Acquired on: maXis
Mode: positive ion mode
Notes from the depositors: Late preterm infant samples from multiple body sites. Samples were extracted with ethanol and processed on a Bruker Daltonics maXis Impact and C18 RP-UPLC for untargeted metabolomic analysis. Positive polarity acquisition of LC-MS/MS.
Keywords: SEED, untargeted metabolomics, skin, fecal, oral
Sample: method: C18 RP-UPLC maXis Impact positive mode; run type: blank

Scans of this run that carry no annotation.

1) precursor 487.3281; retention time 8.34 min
203.1114 3
484.3200 3
485.3178 2
487.3271 100

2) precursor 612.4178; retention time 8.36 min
117.0902 2
313.1995 1
337.1076 2
609.3389 4
610.3387 2
612.4155 100

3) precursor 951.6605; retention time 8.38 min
157.1238 2
337.1095 2
951.6630 100

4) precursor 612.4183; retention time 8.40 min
117.0950 3
315.0981 3
337.1050 7
609.3242 10
609.9161 3
610.3328 4
612.4181 100

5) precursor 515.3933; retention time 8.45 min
515.3234 4
515.3934 100

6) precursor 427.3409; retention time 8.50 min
311.2923 5
427.3430 100

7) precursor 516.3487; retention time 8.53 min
157.1241 4
516.3475 100

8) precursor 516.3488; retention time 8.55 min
99.0801 1
111.0448 1
157.1238 2
495.3237 2
495.8319 2
513.3508 1
516.3483 100

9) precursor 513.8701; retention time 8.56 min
157.1211 71
337.1061 100
353.2322 38
495.8263 40

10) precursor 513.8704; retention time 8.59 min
157.1252 100
337.1100 92
495.3332 77
511.3478 82

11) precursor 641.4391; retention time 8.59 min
117.0927 4
175.1343 1
233.1774 1
337.1035 4
447.2996 1
641.4387 100

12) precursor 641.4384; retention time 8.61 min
117.0903 3
175.1332 2
305.1536 2
337.1079 3
505.3300 2
641.4384 100

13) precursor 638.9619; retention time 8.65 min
337.1065 100
338.1138 46
581.2416 48
637.3128 66

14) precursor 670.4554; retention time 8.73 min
117.0930 8
175.1315 4
337.1056 5
670.4589 100

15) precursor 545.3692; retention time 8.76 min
115.0771 2
157.1249 2
215.1665 1
233.0784 1
337.1057 5
353.2297 1
371.2454 1
524.3406 2
524.8431 1
542.3774 1
545.3697 100

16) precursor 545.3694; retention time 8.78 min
99.0801 1
115.0772 1
157.1231 2
337.1078 5
338.1119 1
353.2321 1
524.3453 1
524.8507 1
545.3694 100

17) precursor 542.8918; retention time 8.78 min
99.0797 21
115.0768 26
157.1238 100
215.1687 27
337.1043 92
371.2449 30
487.3216 23
524.3392 54

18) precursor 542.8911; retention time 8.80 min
99.0798 71
157.1221 96
295.1910 35
337.1082 100
429.2865 52
524.3394 43

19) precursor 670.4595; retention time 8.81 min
117.0902 2
175.1336 2
337.1041 3
365.1375 2
389.2580 1
447.2965 1
670.4590 100

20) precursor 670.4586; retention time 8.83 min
117.0887 5
175.1350 2
233.0786 2
313.2030 2
337.1038 3
447.2859 2
505.3463 2
670.4584 100

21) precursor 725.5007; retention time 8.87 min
99.0789 7
117.0918 7
337.1053 12
365.1376 7
438.3007 11
438.7975 6
467.3085 10
496.3350 15
554.8726 5
680.4644 6
722.0069 14
725.4999 100

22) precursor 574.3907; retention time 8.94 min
157.1213 5
337.1060 5
338.1035 1
365.1394 3
571.4253 1
574.3899 100

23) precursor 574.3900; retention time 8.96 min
157.1237 3
215.1669 1
261.1113 2
337.1069 3
338.1060 1
365.1373 1
371.2440 1
429.2853 1
553.3729 1
553.8651 1
554.3661 1
571.3803 1
574.3907 100

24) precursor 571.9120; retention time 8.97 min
99.0828 32
115.0761 19
157.1236 100
175.1318 11
261.1093 15
337.1053 37
365.1309 21
371.2422 21
553.3662 17

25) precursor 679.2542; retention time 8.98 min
337.1061 50
338.1102 10
365.1371 100
366.1400 26

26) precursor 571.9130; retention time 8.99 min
99.0812 41
115.0749 34
157.1241 100
215.1662 19
261.1114 24
337.1067 54
338.1104 18
353.2297 19
429.2868 44
487.3292 18
553.3608 52

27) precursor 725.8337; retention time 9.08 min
117.0911 3
175.1346 4
186.1250 3
233.1808 2
313.1983 3
337.1081 7
351.2310 2
380.2469 2
380.7497 2
389.2506 4
409.2645 4
438.2914 9
447.2944 6
467.3119 6
467.8162 3
496.3326 6
496.8317 3
505.3255 3
525.3524 4
525.8657 2
526.3568 3
554.3813 4
554.8729 2
563.3821 2
583.8890 3
621.4221 3
622.4286 2
679.4712 3
725.8360 100

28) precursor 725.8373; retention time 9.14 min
87.0453 4
99.0796 3
115.0754 3
117.0912 11
157.1008 3
175.1345 5
186.1245 3
233.1765 5
273.1892 2
313.1970 2
337.1052 3
342.2204 3
351.2207 3
371.2431 4
380.2448 7
380.7522 3
389.2507 4
409.2654 8
409.7662 4
438.2915 6
438.7944 3
447.2924 5
467.3119 5
467.8112 3
496.3346 5
497.3320 2
505.3338 6
554.8668 4
563.3771 4
564.3768 5
583.9277 2
612.9199 3
621.4223 4
679.4705 4
723.3913 5
725.8370 100

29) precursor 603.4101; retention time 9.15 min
99.0819 1
117.0915 1
157.1241 5
158.1253 1
215.1624 1
337.1073 2
365.1362 2
371.2417 1
527.3622 1
582.3909 1
582.8902 1
601.0598 1
601.4010 1
601.4622 1
603.4115 100

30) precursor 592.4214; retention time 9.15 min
81.0300 6
81.0709 6
99.0810 20
101.0955 6
115.0758 24
117.0903 8
157.1246 100
158.1302 13
175.1339 7
177.1207 7
215.1661 26
295.1909 8
337.1060 21
353.2304 13
371.2419 22
372.2423 6
411.2648 12
429.2824 19
430.2885 8
469.3134 9
527.3580 6
531.3642 6
545.3707 6
585.3978 6

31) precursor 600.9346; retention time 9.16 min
99.0803 21
115.0782 15
157.1230 100
158.1272 12
177.1267 10
215.1643 18
255.1542 10
337.1068 13
353.2301 10
365.1346 14
429.2898 15
582.3892 25
582.8729 11

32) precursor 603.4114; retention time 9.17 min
99.0800 1
157.1234 4
337.1017 1
365.1360 1
371.2408 1
429.2813 1
582.3911 1
582.8962 1
603.4110 100

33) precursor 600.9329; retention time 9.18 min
99.0795 26
115.0759 12
117.0906 8
157.1232 100
159.1360 8
177.1200 8
206.1404 13
215.1646 13
233.1804 9
255.1582 8
337.1083 13
338.1184 8
365.1349 18
371.2397 17
429.2943 14
582.3825 15
582.8885 18

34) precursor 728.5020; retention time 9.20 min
117.0922 5
175.1346 5
184.0759 3
505.3373 3
725.5009 67
725.8351 79
726.1706 49
726.5054 25
726.8383 9
728.5002 100

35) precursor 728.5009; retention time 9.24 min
117.0932 3
175.1362 4
184.0771 3
337.1074 10
338.0988 3
447.3006 5
505.3307 3
679.4717 3
725.3769 3
725.5014 76
725.8368 83
726.1686 64
726.5059 38
726.8372 12
728.5014 100

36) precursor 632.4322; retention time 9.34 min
99.0806 1
157.1227 4
177.1198 1
215.1655 1
337.1072 1
371.2411 1
563.3759 1
611.4033 1
611.9228 1
629.7528 1
630.0745 1
630.4286 1
632.4324 100

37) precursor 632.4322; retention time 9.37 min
99.0803 1
157.1238 4
158.1266 1
177.1172 1
215.1664 1
337.1059 1
371.2423 1
611.4060 1
611.9126 1
632.4319 100

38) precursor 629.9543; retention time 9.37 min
99.0799 12
115.0772 16
157.1240 100
158.1257 7
177.1182 10
206.1423 7
215.1661 11
233.1723 8
235.1624 10
255.1573 7
273.2065 7
337.1091 12
353.2308 6
371.2411 8
429.2840 17
439.3609 7
487.3222 9
611.4070 18
626.9387 6

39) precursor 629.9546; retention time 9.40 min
81.0332 16
99.0801 31
115.0753 27
117.0922 14
157.0918 8
157.1221 100
158.1283 10
177.1208 10
206.1423 14
215.1642 16
337.1056 13
353.2348 12
371.2375 11
429.2787 20
585.3961 10
603.4059 12
611.4084 35
611.9167 13
621.4175 10
627.4767 14

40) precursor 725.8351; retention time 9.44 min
115.0767 2
117.0908 7
157.1040 3
175.1332 4
186.1262 2
215.1474 2
233.1749 3
313.7047 2
331.2106 2
337.1049 3
342.7229 2
351.2292 2
380.2517 4
389.2523 4
409.2694 8
409.7649 2
438.2902 7
438.7932 3
447.2945 7
467.3111 4
467.8160 3
468.3024 2
496.3294 5
496.8388 3
505.3394 4
506.3418 2
525.3556 5
554.3757 3
554.8815 2
563.3786 4
564.3870 2
621.4167 4
679.4542 7
680.4656 2
724.2207 2
725.8340 100
